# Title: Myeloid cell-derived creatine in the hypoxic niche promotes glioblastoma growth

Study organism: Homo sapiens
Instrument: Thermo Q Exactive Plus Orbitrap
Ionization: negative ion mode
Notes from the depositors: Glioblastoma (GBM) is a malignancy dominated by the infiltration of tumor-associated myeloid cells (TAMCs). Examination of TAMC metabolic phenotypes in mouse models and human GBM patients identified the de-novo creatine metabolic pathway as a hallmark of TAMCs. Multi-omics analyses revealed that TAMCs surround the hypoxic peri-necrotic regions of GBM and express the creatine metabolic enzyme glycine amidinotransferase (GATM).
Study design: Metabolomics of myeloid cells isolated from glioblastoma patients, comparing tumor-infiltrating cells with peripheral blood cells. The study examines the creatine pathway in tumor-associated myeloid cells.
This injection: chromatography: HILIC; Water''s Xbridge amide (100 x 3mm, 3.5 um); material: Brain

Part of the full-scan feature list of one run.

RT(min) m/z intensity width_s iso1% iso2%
8.31 361.142 3.5e6 8 - -
8.34 296.135 6.7e7 10 12 2
8.34 89.024 5.3e7 8 - -
8.34 269.088 5.5e6 12 - -
8.34 177.040 4.5e6 12 - -
8.37 464.240 6.3e6 12 20 -
8.41 222.135 3.6e8 8 10 1
8.41 279.192 1.3e8 8 12 -
8.41 336.250 7.4e7 8 15 -
8.41 343.188 5.8e7 8 - -
8.41 208.119 5.4e7 8 10 -
8.41 265.177 1.7e7 8 - -
8.41 400.246 1.4e7 8 17 -
8.41 198.075 5.9e6 10 - -
8.41 116.067 5.5e6 12 - -
8.41 255.133 5.4e6 8 - -
8.41 329.172 4.6e6 10 - -
8.41 214.049 4.2e6 13 - -
8.41 293.208 3.8e6 8 - -
8.41 198.090 3.8e6 10 - -
8.44 287.128 1.1e7 8 - -
8.44 408.181 9.2e6 8 - -
8.44 126.003 5.8e6 6 - -
8.47 352.122 2.1e7 8 - -
8.47 285.083 1.1e7 6 - -
8.47 116.068 8.3e6 17 - -
8.47 116.067 7.7e6 15 - -
8.47 209.067 7.4e6 17 - -
8.47 360.130 3.8e6 8 - -
8.47 116.037 3.8e6 10 - -
8.50 116.072 1.2e9 19 0 -
8.50 117.075 6.4e7 17 1 -
8.50 89.024 3.7e7 10 - -
8.50 304.071 1.3e7 8 - -
8.50 188.093 3.6e6 10 - -
8.50 212.060 3.3e6 12 - -
8.53 334.081 2.2e7 10 12 -
8.53 252.055 1.9e7 8 - -
8.53 338.109 8.6e6 10 16 -
8.53 116.075 7.9e6 10 8 56
8.53 245.043 6.6e6 12 - -
8.53 215.033 4.8e6 13 - -
8.57 128.035 1.4e8 10 6 1
8.57 114.056 1.0e7 6 - -
8.57 116.068 7.2e6 8 - -
8.57 125.007 5.6e6 23 - -
8.60 310.114 6.9e6 8 17 -
8.66 124.007 7.5e8 23 0 4
8.66 249.022 1.1e8 17 3 8
8.66 105.019 5.4e7 6 7 1
8.66 125.011 1.6e7 23 - -
8.66 117.019 5.8e6 8 - -
8.70 499.051 8.7e6 13 13 17
8.70 144.067 7.8e6 23 - -
8.70 315.093 5.1e6 25 - -
8.70 286.978 5.1e6 23 - -
8.70 124.002 4.6e6 25 - -
8.73 105.019 1.0e8 13 3 1
8.73 124.011 4.2e6 23 - -
8.76 287.098 1.3e7 14 11 -
8.76 131.035 7.0e6 29 - -
8.82 306.086 1.5e7 21 9 -
8.82 285.083 3.6e6 15 12 -
8.86 114.056 4.1e8 17 6 -
8.86 119.035 2.4e7 135 - -
8.86 217.048 2.0e7 10 6 31
8.86 128.035 1.9e7 64 - -
8.86 317.109 4.4e6 10 13 -
8.89 163.025 1.0e7 10 5 -
8.89 141.017 9.5e6 15 - -
8.89 103.004 7.8e6 10 - -
8.89 101.024 3.4e6 27 - -
8.89 294.119 3.4e6 12 10 -
8.92 135.030 1.0e8 14 5 1
8.92 256.050 2.2e7 12 7 5
8.95 179.056 2.6e7 17 6 2
8.95 161.045 4.0e6 19 7 -
8.98 215.033 3.3e7 15 7 30
8.98 141.017 1.2e7 10 - -
8.98 149.994 4.5e6 21 - -
9.02 121.029 5.8e6 71 11 -
9.05 252.055 2.6e7 10 6 3
9.08 244.119 4.8e6 17 - -
9.08 191.056 4.4e6 12 10 -
9.11 216.088 5.6e6 19 10 -
9.15 165.040 5.2e7 15 5 1
9.15 333.069 5.3e6 12 10 -
9.28 245.043 9.0e7 15 7 2
9.28 132.067 5.6e6 17 - -
9.31 167.021 4.1e8 21 6 1
9.31 335.049 6.0e7 21 10 2
9.31 168.018 5.4e6 21 5 -
9.34 264.041 3.6e7 10 6 4
9.34 413.072 1.1e7 14 13 -
9.34 149.045 4.1e6 25 7 -
9.34 297.076 4.0e6 14 11 -
9.40 485.128 7.1e6 8 12 -
9.44 89.024 3.1e7 31 - -
9.44 141.017 1.1e7 15 6 -
9.44 155.002 8.5e6 48 3 -
9.44 88.040 6.6e6 126 - -
9.50 275.054 4.7e7 14 8 32
9.50 239.077 9.0e6 25 - -
9.53 165.019 1.4e7 19 7 -
9.53 109.004 5.0e6 23 - -
9.53 89.044 3.6e6 6 - -
9.57 202.072 2.1e7 8 8 -
9.57 130.051 3.7e6 8 - -
9.60 252.055 3.2e7 12 8 4
9.60 188.093 8.6e6 10 9 -
9.60 121.029 6.3e6 27 - -
9.60 246.098 5.7e6 8 8 -
9.60 96.970 4.4e6 14 - -
9.60 184.028 3.7e6 17 - -
9.63 230.103 1.4e7 12 10 -
9.63 190.072 1.2e7 14 6 -
9.63 195.051 1.1e7 12 7 -
9.63 262.093 4.9e6 12 - -
9.66 165.040 9.4e7 10 5 1
9.66 250.093 1.3e7 12 9 -
9.66 108.012 7.7e6 15 - -
9.66 215.104 7.1e6 10 7 -
9.66 176.056 6.9e6 14 7 -
9.66 105.019 5.7e6 39 6 -
9.66 130.051 5.6e6 12 5 -
9.66 131.035 5.1e6 10 5 -
9.66 286.060 4.1e6 12 - -
9.66 220.083 3.7e6 19 11 -
9.66 117.019 3.5e6 14 - -
9.69 88.038 4.2e6 15 - -
9.69 88.043 3.8e6 17 - -
9.73 88.040 5.8e8 17 0 -
9.73 89.044 1.9e7 15 12 -
9.73 74.025 1.5e7 8 - -
9.76 130.062 1.7e8 17 4 -
9.76 261.132 1.1e7 14 8 -
9.76 88.037 4.4e6 15 - -
9.79 118.051 4.4e8 17 5 1
9.79 256.086 7.3e6 12 6 -
9.79 257.066 6.7e6 12 7 7
9.79 358.136 4.0e6 12 15 -
9.79 145.062 3.6e6 15 - -
9.82 130.087 5.6e7 56 - -
9.82 186.017 1.6e7 21 5 7
9.82 299.088 1.4e7 12 10 8
9.82 249.120 6.8e6 12 8 -
9.82 259.091 4.6e6 12 7 -
9.82 72.009 3.8e6 17 - -
9.86 287.076 2.7e7 12 8 7
9.86 245.054 1.3e7 12 9 7
9.89 275.065 8.1e7 12 8 6
9.89 228.039 2.8e7 14 6 7
9.89 112.052 1.3e7 14 - -
9.89 326.016 3.4e6 14 - -
9.92 220.119 9.0e6 14 9 -
9.92 167.083 3.5e6 41 12 -
9.95 216.028 7.8e7 12 6 6
9.95 202.012 8.2e6 14 7 8
9.95 314.005 6.8e6 12 - -
9.98 263.097 2.7e7 14 12 4
9.98 114.056 1.6e7 15 - -
9.98 411.982 4.2e6 12 14 23
10.02 112.052 1.4e7 50 - -
10.05 156.991 4.2e8 19 4 7
10.05 142.975 2.9e7 19 3 6
10.05 254.968 2.3e7 15 6 13
10.05 352.945 1.7e7 14 9 22
10.05 450.922 5.3e6 14 11 29
10.08 74.025 3.2e7 12 - -
10.15 172.002 6.0e7 12 4 7
10.15 367.956 5.0e6 10 10 23
10.15 269.979 4.4e6 12 8 15
10.18 74.025 1.2e8 15 3 -
10.18 187.013 1.6e7 10 - -
10.18 157.986 5.1e6 12 - -
10.18 231.039 4.0e6 15 7 9
10.24 164.039 2.1e7 10 5 4
10.24 114.056 1.5e7 29 - -
10.24 102.056 1.0e7 6 7 -
10.24 401.130 4.2e6 12 14 -
10.24 115.004 3.6e6 14 - -
10.27 171.039 1.6e7 8 - -
10.27 215.065 3.8e6 8 - -
10.31 156.028 5.3e7 12 4 -
10.31 128.035 8.8e6 19 - -
10.31 242.076 7.1e6 8 - -
10.31 238.994 4.7e6 15 - -
10.31 142.012 4.6e6 10 - -
10.31 200.054 3.7e6 15 10 -
10.34 102.056 1.6e7 14 4 -
10.34 238.031 6.3e6 10 - -
10.34 320.034 4.3e6 10 - -
10.37 184.059 1.3e7 14 6 -
10.37 127.051 7.3e6 15 - -
10.37 170.043 6.2e6 44 5 -
10.37 320.997 5.4e6 14 10 10
10.40 88.040 2.6e7 10 - -
10.40 313.113 1.0e7 12 11 -
10.44 145.062 1.3e8 15 6 1
10.44 227.065 9.4e7 14 7 1
10.44 309.068 3.2e7 15 9 1
10.44 391.071 1.6e7 14 10 2
10.44 473.074 7.7e6 14 11 -
10.44 395.116 4.6e6 10 14 -
10.44 555.078 3.4e6 14 17 -
10.50 88.040 2.2e7 31 - -
10.50 272.086 1.4e7 12 10 -
10.50 322.113 5.5e6 10 - -
10.50 354.090 4.3e6 12 - -
10.53 154.062 1.2e8 14 6 1
10.53 236.065 4.4e7 14 9 -
10.53 318.068 1.1e7 14 11 -
10.56 281.087 1.6e7 12 12 -
10.56 400.072 5.0e6 15 19 -
10.56 258.047 4.5e6 14 - -
10.60 186.038 1.3e8 15 5 1
10.60 104.035 5.7e7 15 3 1
10.60 268.041 3.2e7 15 7 1
10.60 231.060 2.6e7 12 7 -
10.60 350.045 2.3e7 15 11 2
10.60 74.025 1.2e7 15 - -
10.60 172.023 7.4e6 17 5 -
10.60 514.050 7.2e6 16 18 -
10.60 313.063 5.0e6 12 17 -
10.60 395.066 4.3e6 12 - -
10.63 432.048 1.4e7 16 10 -
10.63 258.071 7.0e6 14 9 -
10.63 596.054 4.2e6 16 18 -
10.66 131.046 4.1e7 16 5 -
10.66 213.049 2.8e7 17 7 -
10.69 295.052 9.0e6 19 - -
10.69 377.056 7.4e6 15 - -
10.69 459.059 4.4e6 17 28 -
10.73 141.023 6.5e6 43 - -
10.73 141.011 5.7e6 31 - -
10.76 305.023 1.6e8 29 8 2
10.76 387.026 9.1e7 27 12 3
10.76 469.029 4.2e7 21 15 4
10.76 551.032 2.3e7 21 16 4
10.76 291.007 1.8e7 37 8 -
10.76 209.004 1.6e7 41 6 -
10.76 373.011 1.1e7 29 12 -
10.76 633.037 1.0e7 21 - -
10.76 715.042 5.8e6 21 21 8
10.76 455.014 5.5e6 25 - -
10.76 537.016 4.2e6 19 - -
10.79 127.001 6.9e7 46 - -
10.79 224.023 1.4e7 33 16 -
10.82 141.011 6.7e6 17 - -
10.82 141.021 5.3e6 44 - -
10.85 214.048 1.8e7 19 6 -
10.89 141.012 5.3e6 14 - -
10.89 296.051 4.1e6 14 - -
10.92 141.017 9.0e8 44 4 1
10.92 223.020 2.0e8 37 - -
10.92 578.044 6.4e6 15 20 -
10.95 250.031 3.9e7 15 7 1
10.95 332.034 2.1e7 17 9 -
10.95 414.037 1.2e7 15 12 -
10.95 496.040 8.1e6 14 16 -
10.95 660.048 4.9e6 15 - -
10.98 228.049 3.0e7 15 8 -
10.98 168.028 2.0e7 15 5 -
10.98 400.021 4.0e6 10 - -
10.98 359.045 3.5e6 12 - -
10.98 337.063 3.5e6 10 - -
11.02 154.062 1.4e8 8 6 -
11.02 146.046 1.2e8 14 6 1
11.02 211.084 2.9e7 8 - -
11.02 179.038 1.0e7 25 - -
11.02 128.035 8.3e6 80 - -
11.02 318.018 7.9e6 12 7 -
11.02 323.047 4.7e6 10 - -
11.02 119.017 4.2e6 17 - -
11.02 315.081 4.1e6 10 - -
11.02 345.029 3.5e6 8 - -
11.05 236.015 2.0e7 14 6 -
11.05 301.065 8.6e6 8 - -
11.08 214.033 3.2e7 17 6 1
11.08 71.014 3.6e6 8 - -
11.08 331.013 3.4e6 12 - -
11.11 133.014 5.3e8 14 5 1
11.11 115.004 2.4e7 10 4 -
11.11 88.040 2.0e7 10 - -
11.11 309.032 7.7e6 14 12 -
11.14 89.024 1.4e7 10 - -
11.14 132.025 4.0e6 14 - -
11.18 287.050 3.4e7 14 8 2
11.18 132.035 5.1e6 15 - -
11.18 442.069 4.2e6 14 14 -
11.21 132.030 7.7e8 15 0 1
11.21 239.077 3.7e7 15 9 2
11.21 133.033 3.5e7 15 - -
11.24 179.056 1.6e7 15 7 -
11.31 116.072 1.7e7 60 - -
11.31 109.004 3.8e6 10 - -
11.34 114.056 7.9e6 56 - -
11.34 215.033 5.4e6 17 - -
11.37 89.024 1.6e7 8 - -
11.37 74.025 5.5e6 8 - -
11.37 118.051 4.1e6 8 - -
11.44 118.051 3.9e6 10 - -
11.50 399.046 3.6e6 14 11 4
11.53 109.004 4.5e6 21 - -
11.53 118.051 4.2e6 18 - -
11.53 149.994 3.4e6 51 - -
11.57 119.035 2.2e7 117 - -
11.57 89.024 1.6e7 16 - -
11.57 155.002 8.5e6 54 - -
11.57 121.029 4.3e6 14 - -
11.57 60.017 3.8e6 10 - -
11.63 74.025 5.4e6 16 - -
11.69 121.029 4.3e6 47 - -
11.73 88.040 1.4e7 27 - -
11.73 171.006 8.3e6 17 4 2
11.79 89.024 1.6e7 8 - -
11.82 118.051 4.3e6 21 - -
11.82 60.017 3.9e6 25 - -
11.89 89.024 1.7e7 27 - -
11.89 165.019 8.3e6 45 8 -
11.89 225.099 4.7e6 10 9 -
11.89 109.004 4.3e6 21 - -
11.92 96.970 1.4e7 6 - -
12.02 78.959 5.3e6 6 - -
12.15 254.913 6.0e6 29 - -
12.15 334.880 3.8e6 23 7 -
12.15 216.928 3.7e6 33 - -
12.18 194.946 2.4e8 22 - -
12.18 292.923 6.7e7 18 1 3
12.18 176.936 5.1e7 22 - -
12.18 116.072 1.4e7 10 - -
12.18 78.959 1.1e7 23 - -
12.18 390.901 8.9e6 18 - -
12.18 196.951 3.9e6 18 - -
12.25 96.969 2.3e8 22 0 -
12.25 194.938 2.4e7 18 - -
12.25 333.059 1.4e7 14 10 2
12.28 88.040 1.3e7 14 - -
12.28 112.052 8.9e6 12 - -
12.28 278.950 3.4e6 25 - -
12.31 96.969 2.4e8 18 - -
12.31 114.056 7.8e6 167 - -
12.31 203.067 6.8e6 14 7 -
12.31 118.051 5.6e6 20 - -
12.35 174.947 6.9e6 45 - -
12.41 96.969 1.5e8 8 - -
12.41 89.024 1.9e7 10 - -
12.41 128.035 6.1e6 106 - -
12.44 88.040 1.3e7 29 - -
12.48 116.072 1.4e7 35 - -
12.48 60.017 3.4e6 8 - -
12.54 74.025 6.7e6 25 - -
12.54 60.017 3.9e6 16 - -
12.57 112.052 8.7e6 125 - -
12.57 118.051 6.9e6 192 6 -
12.64 89.024 2.0e7 25 - -
12.64 141.017 9.9e6 78 - -
12.64 109.004 3.5e6 24 - -
12.80 74.025 6.2e6 55 3 -
12.87 109.004 4.0e6 20 - -
12.87 133.014 3.7e6 35 - -
12.90 60.017 3.7e6 12 - -
12.93 88.040 1.2e7 25 - -
12.97 116.072 1.2e7 16 - -
13.03 89.024 2.0e7 16 - -
13.16 109.004 3.7e6 18 - -
13.19 116.072 1.1e7 14 - -
13.19 133.014 3.7e6 14 - -
13.19 60.017 3.4e6 8 - -
13.33 89.024 1.9e7 23 - -
13.36 116.072 1.1e7 27 - -
13.46 191.020 7.6e6 59 7 -
13.49 289.115 4.1e6 14 10 -
13.55 259.022 7.1e6 16 6 2
13.62 74.025 5.1e6 12 - -
13.62 60.017 4.2e6 31 - -
13.68 88.040 9.8e6 33 - -
13.75 89.024 1.9e7 22 - -
13.78 133.014 5.5e6 35 - -
13.85 89.024 1.9e7 10 - -
13.85 116.072 1.0e7 16 - -
13.91 74.025 5.1e6 12 - -
13.95 128.035 6.0e6 70 - -
13.98 109.004 4.1e6 20 - -
14.01 96.969 1.7e7 10 - -
14.04 89.024 2.0e7 8 - -
14.04 74.025 4.5e6 8 - -
14.11 425.081 3.6e6 12 13 8
14.17 74.025 4.3e6 20 - -
14.21 133.014 6.5e6 35 - -
14.27 60.017 3.4e6 14 - -
14.44 89.024 1.8e7 18 - -
14.47 74.025 4.2e6 16 - -
14.50 89.024 1.9e7 12 - -
14.50 96.970 1.4e7 14 - -
14.50 116.072 9.2e6 16 - -
14.50 112.052 7.9e6 43 - -
14.53 208.935 5.5e6 45 - -
14.57 165.019 1.1e7 92 9 1
14.60 133.014 5.1e6 27 - -
